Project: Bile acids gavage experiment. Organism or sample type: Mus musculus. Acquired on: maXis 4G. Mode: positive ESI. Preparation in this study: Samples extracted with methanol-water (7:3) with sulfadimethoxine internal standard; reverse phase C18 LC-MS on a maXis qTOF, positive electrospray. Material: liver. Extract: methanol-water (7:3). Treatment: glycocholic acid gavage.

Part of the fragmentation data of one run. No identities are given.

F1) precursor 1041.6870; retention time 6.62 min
• 104.1074 ... 0.24
• 184.0720 ... 0.21
• 496.3384 ... 1.00
• 497.3416 ... 0.23
• 518.3176 ... 0.39
• 519.3187 ... 0.14
• 520.3372 ... 0.06
• 522.3443 ... 0.04
• 542.3192 ... 0.04
• 543.3206 ... 0.04
• 544.3412 ... 0.27
• 545.3378 ... 0.09
• 546.3489 ... 0.33
• 547.3507 ... 0.14
• 560.3655 ... 0.04
• 568.3285 ... 0.05
• 1039.6770 ... 0.10
• 1041.6831 ... 0.17

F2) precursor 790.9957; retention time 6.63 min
• 104.1088 ... 0.14
• 184.0730 ... 0.15
• 459.2470 ... 0.06
• 496.3373 ... 0.09
• 518.3204 ... 1.00
• 519.3218 ... 0.30
• 568.3354 ... 0.09

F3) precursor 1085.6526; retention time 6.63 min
• 104.1061 ... 0.17
• 184.0738 ... 0.12
• 185.0769 ... 0.04
• 459.2512 ... 0.08
• 496.3423 ... 0.09
• 497.3461 ... 0.06
• 498.3389 ... 0.06
• 518.2365 ... 0.07
• 518.3219 ... 1.00
• 519.3195 ... 0.27
• 520.3366 ... 0.12
• 542.2996 ... 0.04
• 544.3350 ... 0.20
• 568.3427 ... 0.09
• 569.3439 ... 0.06
• 590.3209 ... 0.11
• 592.3335 ... 0.07
• 1085.6588 ... 0.08

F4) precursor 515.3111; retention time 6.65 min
• 104.1081 ... 0.37
• 146.9807 ... 0.05
• 313.2717 ... 0.05
• 459.2462 ... 1.00
• 460.2491 ... 0.05

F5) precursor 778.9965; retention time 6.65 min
• 104.1099 ... 0.37
• 184.0709 ... 0.45
• 459.2466 ... 0.18
• 496.3083 ... 0.05
• 496.3385 ... 0.12
• 497.3397 ... 0.09
• 518.2498 ... 0.06
• 518.3210 ... 1.00
• 519.3284 ... 0.24
• 520.3329 ... 0.05
• 522.3604 ... 0.18
• 544.3412 ... 0.18
• 546.3372 ... 0.09
• 566.3208 ... 0.05
• 568.3320 ... 0.17

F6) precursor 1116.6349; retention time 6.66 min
• 104.1082 ... 0.32
• 184.0726 ... 0.15
• 496.2825 ... 0.05
• 496.3388 ... 1.00
• 497.3405 ... 0.24
• 518.3198 ... 0.31
• 519.3192 ... 0.08
• 520.3226 ... 0.06
• 522.3518 ... 0.11
• 544.3335 ... 0.06
• 546.2660 ... 0.05
• 546.3491 ... 0.14
• 547.3495 ... 0.07
• 568.3269 ... 0.22
• 569.3331 ... 0.05

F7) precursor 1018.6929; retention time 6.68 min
• 104.1083 ... 0.71
• 105.1108 ... 0.07
• 184.0712 ... 0.38
• 304.9766 ... 0.07
• 459.2362 ... 0.17
• 496.2878 ... 0.10
• 496.3369 ... 0.75
• 497.3455 ... 0.16
• 518.3169 ... 1.00
• 519.3192 ... 0.52
• 520.3394 ... 0.13
• 521.3419 ... 0.09
• 522.3550 ... 0.48
• 523.3494 ... 0.08
• 544.3308 ... 0.18
• 545.3266 ... 0.07
• 725.6651 ... 0.06
• 1014.6428 ... 0.20
• 1015.6514 ... 0.08
• 1015.7233 ... 0.06
• 1016.6782 ... 0.08
• 1018.6868 ... 0.10

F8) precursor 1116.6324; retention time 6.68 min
• 104.1058 ... 0.25
• 120.0884 ... 0.06
• 184.0703 ... 0.09
• 245.1203 ... 0.06
• 459.2418 ... 0.07
• 479.3348 ... 0.05
• 485.2687 ... 0.05
• 496.2830 ... 0.07
• 496.3387 ... 1.00
• 497.3402 ... 0.35
• 498.3485 ... 0.05
• 518.3171 ... 0.23
• 519.3184 ... 0.12
• 522.3611 ... 0.05
• 544.3397 ... 0.08
• 545.3445 ... 0.05
• 546.2807 ... 0.09
• 546.3454 ... 0.18
• 568.3346 ... 0.13
• 570.3518 ... 0.07
• 593.3317 ... 0.05
• 978.3547 ... 0.05

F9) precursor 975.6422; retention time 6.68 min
• 104.1124 ... 0.06
• 184.0732 ... 0.18
• 185.0738 ... 0.05
• 459.2502 ... 0.04
• 480.3116 ... 0.05
• 496.2909 ... 0.05
• 496.3375 ... 1.00
• 497.3380 ... 0.27
• 498.3585 ... 0.07
• 518.3277 ... 0.14

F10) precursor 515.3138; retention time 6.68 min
• 86.0976 ... 0.06
• 104.1076 ... 0.48
• 146.9815 ... 0.09
• 313.2705 ... 0.08
• 459.2453 ... 1.00
• 460.2534 ... 0.05

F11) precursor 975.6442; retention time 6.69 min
• 104.1094 ... 0.08
• 184.0721 ... 0.07
• 496.3376 ... 1.00
• 497.3402 ... 0.37
• 518.3232 ... 0.12
• 544.3386 ... 0.05

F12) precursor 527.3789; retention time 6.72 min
• 101.0723 ... 0.07
• 104.1068 ... 0.43
• 105.1146 ... 0.12
• 116.0705 ... 0.05
• 125.0013 ... 0.08
• 129.0669 ... 0.05
• 146.9837 ... 0.11
• 184.0730 ... 1.00
• 185.0763 ... 0.57
• 186.0753 ... 0.35
• 187.0794 ... 0.07
• 197.1270 ... 0.07
• 198.1254 ... 0.05
• 211.2044 ... 0.15
• 242.1505 ... 0.15
• 243.1331 ... 0.09
• 268.2234 ... 0.09
• 337.2770 ... 0.08
• 389.2907 ... 0.05
• 485.2740 ... 0.05
• 504.3472 ... 0.06
• 524.3574 ... 0.13

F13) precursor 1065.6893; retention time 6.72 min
• 104.1064 ... 0.16
• 485.2743 ... 0.12
• 486.2770 ... 0.05
• 496.3417 ... 0.15
• 497.3418 ... 0.06
• 518.3209 ... 0.22
• 519.3320 ... 0.06
• 522.3530 ... 0.24
• 523.3540 ... 0.15
• 524.3593 ... 0.07
• 544.3345 ... 1.00
• 545.3394 ... 0.32
• 546.3518 ... 0.11
• 547.3607 ... 0.05
• 1065.6929 ... 0.15

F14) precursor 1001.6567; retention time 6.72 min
• 104.1055 ... 0.11
• 184.0759 ... 0.07
• 482.3544 ... 0.06
• 485.2726 ... 0.06
• 496.3347 ... 0.07
• 504.3579 ... 0.06
• 520.3341 ... 0.06
• 522.3524 ... 1.00
• 523.3561 ... 0.21
• 544.3346 ... 0.25
• 545.3483 ... 0.10
• 570.4973 ... 0.04

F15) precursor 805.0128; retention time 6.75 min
• 104.1082 ... 0.19
• 184.0758 ... 0.12
• 185.0788 ... 0.06
• 485.2622 ... 0.15
• 518.3250 ... 0.06
• 522.3492 ... 0.06
• 544.3346 ... 1.00
• 545.3441 ... 0.13
• 546.3400 ... 0.05

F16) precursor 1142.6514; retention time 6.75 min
• 104.1079 ... 0.08
• 184.0730 ... 0.08
• 518.3209 ... 0.07
• 522.3547 ... 1.00
• 523.3585 ... 0.23
• 524.3546 ... 0.04
• 544.3349 ... 0.20
• 545.3475 ... 0.05

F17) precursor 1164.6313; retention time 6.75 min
• 104.1064 ... 0.11
• 485.2587 ... 0.04
• 518.3243 ... 0.05
• 522.3594 ... 0.12
• 523.3544 ... 0.06
• 544.3353 ... 1.00
• 545.3417 ... 0.39
• 546.3403 ... 0.04

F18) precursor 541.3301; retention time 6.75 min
• 104.1079 ... 0.39
• 146.9812 ... 0.07
• 339.2882 ... 0.05
• 485.2618 ... 1.00
• 486.2655 ... 0.09

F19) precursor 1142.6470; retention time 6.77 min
• 104.1082 ... 0.09
• 184.0775 ... 0.12
• 333.1042 ... 0.05
• 411.2405 ... 0.05
• 485.1905 ... 0.06
• 485.2538 ... 0.07
• 518.3053 ... 0.18
• 520.3431 ... 0.05
• 522.2930 ... 0.07
• 522.3542 ... 1.00
• 523.3610 ... 0.27
• 524.3610 ... 0.10
• 542.2427 ... 0.05
• 544.3380 ... 0.41
• 545.3334 ... 0.13
• 552.2715 ... 0.05

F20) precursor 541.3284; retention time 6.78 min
• 86.0957 ... 0.04
• 104.1072 ... 0.46
• 146.9827 ... 0.08
• 184.0704 ... 0.07
• 339.2863 ... 0.05
• 485.2626 ... 1.00
• 486.2659 ... 0.06

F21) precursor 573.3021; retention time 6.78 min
• 88.0417 ... 0.09
• 91.0566 ... 0.12
• 98.9855 ... 0.23
• 104.1095 ... 0.21
• 109.1040 ... 0.09
• 116.0687 ... 0.06
• 117.0682 ... 0.09
• 124.9993 ... 0.07
• 131.0878 ... 0.10
• 133.1002 ... 0.08
• 135.0020 ... 0.09
• 143.0826 ... 0.07
• 155.0096 ... 0.31
• 157.1014 ... 0.09
• 161.1279 ... 0.08
• 173.0278 ... 0.09
• 184.0715 ... 0.73
• 185.0775 ... 0.06
• 239.2328 ... 0.09
• 313.2725 ... 1.00
• 314.2741 ... 0.20
• 315.2717 ... 0.08

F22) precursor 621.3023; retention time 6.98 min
• 93.0690 ... 0.37
• 98.9863 ... 0.23
• 121.0995 ... 0.25
• 135.0025 ... 0.26
• 145.0992 ... 0.24
• 173.0186 ... 0.39
• 203.0508 ... 0.28
• 283.0169 ... 0.88
• 331.9459 ... 0.36
• 339.2852 ... 0.33
• 351.2484 ... 0.21
• 361.2730 ... 0.74
• 362.2722 ... 0.35
• 363.2824 ... 0.23
• 393.9686 ... 0.31
• 415.9804 ... 0.25
• 441.2375 ... 0.38
• 457.9698 ... 0.22
• 477.9772 ... 0.30
• 540.0071 ... 1.00
• 558.0163 ... 0.52
• 621.2964 ... 0.28

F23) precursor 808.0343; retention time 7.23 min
• 104.1096 ... 0.04
• 184.0714 ... 0.49
• 487.2824 ... 0.06
• 546.3491 ... 1.00
• 547.3519 ... 0.27
• 548.3582 ... 0.05

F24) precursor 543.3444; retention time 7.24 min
• 104.1080 ... 0.51
• 146.9821 ... 0.07
• 341.3021 ... 0.06
• 487.2776 ... 1.00
• 488.2828 ... 0.08

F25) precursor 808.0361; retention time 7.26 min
• 104.1067 ... 0.04
• 184.0726 ... 1.00
• 185.0749 ... 0.12
• 546.3475 ... 0.21
• 547.3718 ... 0.05

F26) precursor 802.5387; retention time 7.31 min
• 87.1040 ... 0.05
• 97.0968 ... 0.04
• 104.1068 ... 0.09
• 146.9784 ... 0.11
• 184.0733 ... 1.00
• 185.0694 ... 0.04
• 221.1153 ... 0.04
• 227.1753 ... 0.04
• 487.2701 ... 0.08
• 546.3489 ... 0.17
• 547.3580 ... 0.04
• 619.4549 ... 0.07
• 640.6355 ... 0.04
• 802.5361 ... 0.09

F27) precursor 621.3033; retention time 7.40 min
• 155.0138 ... 0.28
• 222.1219 ... 0.16
• 265.0029 ... 0.14
• 267.1322 ... 0.14
• 275.1704 ... 0.13
• 281.1974 ... 0.16
• 283.0164 ... 0.40
• 341.3023 ... 0.53
• 361.2708 ... 0.17
• 393.9688 ... 0.25
• 395.9895 ... 0.13
• 411.9738 ... 0.18
• 413.9755 ... 0.18
• 415.9708 ... 0.21
• 439.2492 ... 0.14
• 477.9945 ... 0.25
• 495.0156 ... 0.17
• 496.0094 ... 0.15
• 540.0007 ... 1.00
• 541.0184 ... 0.16
• 558.0102 ... 0.15
• 618.3417 ... 0.14

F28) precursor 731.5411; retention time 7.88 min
• 184.0723 ... 1.00
• 377.2641 ... 0.99
• 378.2653 ... 0.27

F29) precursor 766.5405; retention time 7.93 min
• 164.0114 ... 0.06
• 184.0726 ... 1.00
• 185.0756 ... 0.09
• 339.2856 ... 0.08
• 625.5153 ... 0.37
• 626.5182 ... 0.15

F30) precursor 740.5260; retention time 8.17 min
• 82.0772 ... 0.05
• 85.1055 ... 0.04
• 104.1084 ... 0.05
• 133.0561 ... 0.04
• 146.9813 ... 0.06
• 184.0720 ... 1.00
• 185.0832 ... 0.06
• 186.0786 ... 0.05
• 200.1357 ... 0.05
• 203.1777 ... 0.05
• 217.0381 ... 0.05
• 222.1527 ... 0.05
• 235.0390 ... 0.05
• 239.2312 ... 0.05
• 250.1741 ... 0.04
• 258.0072 ... 0.04
• 313.2722 ... 0.13
• 374.2032 ... 0.04
• 495.2560 ... 0.05
• 599.5079 ... 0.22
• 600.4994 ... 0.11
• 681.4843 ... 0.05
